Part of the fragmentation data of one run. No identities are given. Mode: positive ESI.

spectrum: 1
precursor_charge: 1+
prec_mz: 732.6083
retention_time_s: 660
184.073: 1000
185.076: 121
732.608: 270

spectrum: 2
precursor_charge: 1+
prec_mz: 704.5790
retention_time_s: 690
184.073: 1000
185.076: 144
704.579: 219

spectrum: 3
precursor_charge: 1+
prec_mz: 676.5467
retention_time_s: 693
184.073: 1000
185.076: 193
676.546: 178

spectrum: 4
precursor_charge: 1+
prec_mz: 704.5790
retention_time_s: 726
184.072: 1000
185.075: 131
186.078: 23
704.576: 244

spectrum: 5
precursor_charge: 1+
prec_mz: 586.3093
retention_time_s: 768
104.107: 410
437.205: 57
459.246: 215
518.320: 1000
519.321: 140

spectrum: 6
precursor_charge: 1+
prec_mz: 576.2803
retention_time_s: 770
71.070: 25
86.096: 43
104.106: 414
459.247: 257
460.253: 41
518.321: 1000
519.324: 182

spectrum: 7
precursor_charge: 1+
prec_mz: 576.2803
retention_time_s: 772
86.097: 32
104.107: 452
459.248: 291
460.249: 38
518.322: 1000
519.326: 117

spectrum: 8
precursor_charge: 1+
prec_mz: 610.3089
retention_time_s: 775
104.107: 366
256.820: 26
461.204: 50
483.247: 175
484.247: 21
542.321: 1000
543.325: 174

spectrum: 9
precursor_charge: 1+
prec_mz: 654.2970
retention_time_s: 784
104.107: 202
459.245: 96
505.192: 32
518.321: 1000
519.324: 134

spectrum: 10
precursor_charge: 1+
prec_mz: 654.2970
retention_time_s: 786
104.107: 238
459.247: 139
518.321: 1000
519.325: 130

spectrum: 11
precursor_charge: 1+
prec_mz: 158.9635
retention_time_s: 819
46.986: 55
90.977: 1000
144.090: 72

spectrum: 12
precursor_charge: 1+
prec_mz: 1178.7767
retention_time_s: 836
226.950: 239
566.888: 262
702.863: 332
770.848: 706
838.834: 539
906.824: 1000
974.809: 584
1042.801: 817
1076.797: 252
1110.784: 401

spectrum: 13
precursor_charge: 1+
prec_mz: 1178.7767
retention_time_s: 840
226.952: 297
430.911: 208
634.874: 196
702.860: 308
770.849: 534
838.835: 560
906.823: 839
974.811: 591
1042.802: 1000
1110.785: 292

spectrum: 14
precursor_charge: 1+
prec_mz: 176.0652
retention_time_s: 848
106.066: 271
117.054: 388
176.065: 1000

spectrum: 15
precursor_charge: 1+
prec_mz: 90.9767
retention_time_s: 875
46.988: 658
62.928: 127
65.038: 1000

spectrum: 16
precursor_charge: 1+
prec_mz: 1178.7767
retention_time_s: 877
226.950: 479
702.860: 246
770.849: 607
838.837: 537
906.821: 1000
974.811: 669
1008.807: 252
1042.792: 879
1076.798: 255
1110.782: 412

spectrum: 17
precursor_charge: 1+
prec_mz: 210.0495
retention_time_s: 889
117.989: 432
118.022: 32
138.017: 150
182.184: 129
210.049: 1000

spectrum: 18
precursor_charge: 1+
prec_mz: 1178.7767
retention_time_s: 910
430.911: 351
566.883: 277
702.863: 290
770.846: 919
838.837: 743
906.823: 1000
974.809: 799
1008.808: 262
1042.796: 913
1110.782: 491

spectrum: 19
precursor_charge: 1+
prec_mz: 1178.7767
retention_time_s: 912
430.910: 281
702.858: 246
770.847: 471
838.835: 384
906.822: 1000
974.811: 515
1008.806: 192
1042.797: 711
1076.802: 204
1110.778: 333

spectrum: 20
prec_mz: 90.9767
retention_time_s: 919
46.988: 1000
63.992: 55
65.039: 204
65.068: 28

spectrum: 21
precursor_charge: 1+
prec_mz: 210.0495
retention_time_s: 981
70.066: 142
137.037: 279
137.056: 107
210.047: 1000

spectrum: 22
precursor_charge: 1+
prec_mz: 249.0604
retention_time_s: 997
90.975: 91
151.112: 244
207.124: 196
249.058: 1000

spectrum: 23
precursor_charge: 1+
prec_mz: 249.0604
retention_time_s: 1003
118.992: 199
126.085: 160
166.098: 276
189.122: 84
249.057: 1000

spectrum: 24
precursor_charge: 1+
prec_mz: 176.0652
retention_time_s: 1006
116.104: 646
176.062: 1000

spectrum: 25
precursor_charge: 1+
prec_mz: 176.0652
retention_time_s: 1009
60.080: 852
130.034: 1000
130.080: 32
148.087: 743

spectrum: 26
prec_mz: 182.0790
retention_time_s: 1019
81.071: 154
182.077: 1000

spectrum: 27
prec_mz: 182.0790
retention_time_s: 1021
58.067: 688
58.090: 38
80.047: 123
94.057: 574
110.054: 498
136.073: 160
154.114: 20
182.077: 1000

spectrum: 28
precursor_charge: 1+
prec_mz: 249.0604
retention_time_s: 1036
83.082: 133
118.995: 244
231.139: 211
249.060: 1000

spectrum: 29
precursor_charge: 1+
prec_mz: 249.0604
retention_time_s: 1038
117.987: 52
118.995: 124
124.085: 152
164.082: 117
214.067: 64
249.059: 1000

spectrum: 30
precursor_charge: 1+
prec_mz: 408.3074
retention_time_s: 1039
68.994: 230
81.019: 1000
150.088: 414
178.119: 287
221.173: 319
250.177: 900
253.112: 196
266.169: 704
277.139: 190
408.308: 587

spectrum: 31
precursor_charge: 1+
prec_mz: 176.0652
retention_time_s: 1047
81.097: 262
120.079: 1000
134.101: 388

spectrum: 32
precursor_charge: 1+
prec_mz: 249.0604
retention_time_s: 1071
117.984: 54
118.993: 358
151.056: 133
160.040: 115
207.117: 150
231.155: 43
249.062: 1000

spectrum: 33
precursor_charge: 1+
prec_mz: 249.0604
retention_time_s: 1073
117.984: 75
118.995: 415
119.044: 12
121.100: 58
165.114: 54
207.090: 19
249.060: 1000

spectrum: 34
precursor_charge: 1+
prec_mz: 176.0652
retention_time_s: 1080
45.034: 1000
45.060: 32
93.070: 136
131.052: 320

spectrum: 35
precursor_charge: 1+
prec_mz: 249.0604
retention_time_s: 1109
117.989: 338
118.033: 14
123.081: 138
190.114: 197
232.097: 31
249.059: 1000

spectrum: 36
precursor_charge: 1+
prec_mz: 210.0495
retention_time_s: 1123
56.049: 193
58.066: 399
79.054: 409
108.087: 296
118.996: 557
147.962: 404
151.112: 517
210.048: 1000

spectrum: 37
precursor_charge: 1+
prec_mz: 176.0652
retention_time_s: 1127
60.079: 282
148.109: 1000
148.133: 105
161.125: 44

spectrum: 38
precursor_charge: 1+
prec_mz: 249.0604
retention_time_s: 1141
104.053: 86
111.045: 158
118.998: 99
119.018: 17
125.093: 74
149.066: 26
153.097: 216
207.124: 105
249.057: 1000

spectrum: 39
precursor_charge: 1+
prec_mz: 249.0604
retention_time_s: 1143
101.081: 154
117.986: 58
118.997: 297
120.079: 123
125.086: 240
125.115: 16
232.108: 226
249.060: 1000

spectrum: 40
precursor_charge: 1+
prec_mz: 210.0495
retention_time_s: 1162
42.035: 298
42.068: 9
118.995: 172
119.023: 12
151.036: 309
210.049: 1000

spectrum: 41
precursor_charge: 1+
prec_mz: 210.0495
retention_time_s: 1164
52.030: 39
111.067: 171
118.994: 778
171.803: 100
210.049: 1000

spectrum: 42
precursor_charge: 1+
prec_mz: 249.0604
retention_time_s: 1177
43.017: 29
118.994: 165
120.000: 98
128.018: 41
129.071: 16
164.109: 107
165.107: 84
249.060: 1000

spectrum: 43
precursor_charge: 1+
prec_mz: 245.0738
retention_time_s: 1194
86.061: 55
95.079: 85
142.104: 226
144.057: 158
245.074: 1000

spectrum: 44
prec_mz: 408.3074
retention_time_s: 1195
45.034: 266
45.044: 539
81.019: 771
94.026: 458
133.085: 248
206.150: 412
207.157: 320
250.177: 724
266.171: 492
408.305: 1000

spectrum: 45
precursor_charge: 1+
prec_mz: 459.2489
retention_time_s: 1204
45.045: 1000
93.029: 57
119.086: 67
133.085: 123
135.079: 59
165.083: 84
214.142: 89
222.038: 55
327.117: 95
339.169: 46

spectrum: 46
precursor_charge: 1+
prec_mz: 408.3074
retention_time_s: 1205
81.018: 797
89.060: 311
94.027: 674
136.071: 560
164.994: 311
165.109: 610
250.178: 1000
266.170: 288
292.183: 347
408.310: 581

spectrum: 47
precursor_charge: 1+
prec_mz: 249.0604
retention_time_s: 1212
118.995: 281
119.040: 14
177.167: 47
186.090: 78
187.073: 62
203.042: 117
203.064: 27
207.123: 133
249.060: 1000

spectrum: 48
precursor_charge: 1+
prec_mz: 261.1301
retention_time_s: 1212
57.072: 596
61.972: 942
147.053: 1000

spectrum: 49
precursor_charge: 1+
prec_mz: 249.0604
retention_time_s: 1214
42.034: 367
84.083: 51
118.998: 39
193.118: 237
221.079: 122
221.110: 12
249.058: 1000

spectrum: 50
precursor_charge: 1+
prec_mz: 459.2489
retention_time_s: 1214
45.045: 1000
69.034: 46
95.083: 40
132.103: 51
177.109: 108
197.074: 24
223.090: 41
245.969: 36
271.203: 30
459.252: 29

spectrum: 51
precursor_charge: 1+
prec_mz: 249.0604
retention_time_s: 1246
136.107: 57
189.027: 234
207.124: 321
249.061: 1000

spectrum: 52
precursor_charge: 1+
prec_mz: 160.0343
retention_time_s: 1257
58.065: 365
86.056: 101
88.076: 1000
102.052: 247

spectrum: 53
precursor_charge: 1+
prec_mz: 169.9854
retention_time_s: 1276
51.940: 1000
81.069: 735
93.068: 432
96.043: 592
130.036: 382
142.064: 305

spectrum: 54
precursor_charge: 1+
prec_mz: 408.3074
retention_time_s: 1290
45.034: 338
81.019: 1000
94.025: 301
108.041: 296
133.085: 194
136.070: 193
197.191: 245
208.096: 221
250.175: 629
408.305: 593

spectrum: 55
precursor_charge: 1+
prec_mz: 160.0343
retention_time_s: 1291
58.076: 1000
58.123: 20

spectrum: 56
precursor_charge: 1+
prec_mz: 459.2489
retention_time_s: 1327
45.045: 1000
73.028: 143
119.084: 245
169.985: 48
183.063: 63
185.148: 55
277.186: 60
292.735: 51
363.231: 48
387.117: 84

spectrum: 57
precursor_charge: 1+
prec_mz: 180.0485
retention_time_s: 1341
67.055: 159
121.089: 1000
121.133: 50
124.036: 471

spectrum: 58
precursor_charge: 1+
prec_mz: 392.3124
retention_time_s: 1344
81.018: 271
133.086: 130
151.092: 166
164.100: 132
180.136: 190
222.143: 188
262.174: 826
276.190: 586
319.264: 258
392.313: 1000

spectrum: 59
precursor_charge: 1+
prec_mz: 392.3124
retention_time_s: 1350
45.045: 176
101.061: 93
150.086: 102
160.034: 138
195.119: 103
262.177: 272
263.178: 105
275.182: 100
276.191: 193
392.314: 1000

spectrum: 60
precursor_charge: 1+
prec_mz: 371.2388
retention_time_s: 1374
45.032: 49
45.046: 228
89.061: 119
130.087: 9
149.131: 37
209.071: 37
222.191: 14
290.294: 37
290.312: 12
371.241: 1000

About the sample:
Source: Homo sapiens
Acquired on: 6545 Q-TOF LC/MS
Sample: dose: 20 uL injection
Title: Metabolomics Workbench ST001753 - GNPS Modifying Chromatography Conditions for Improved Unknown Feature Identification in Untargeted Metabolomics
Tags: GNPS
MassIVE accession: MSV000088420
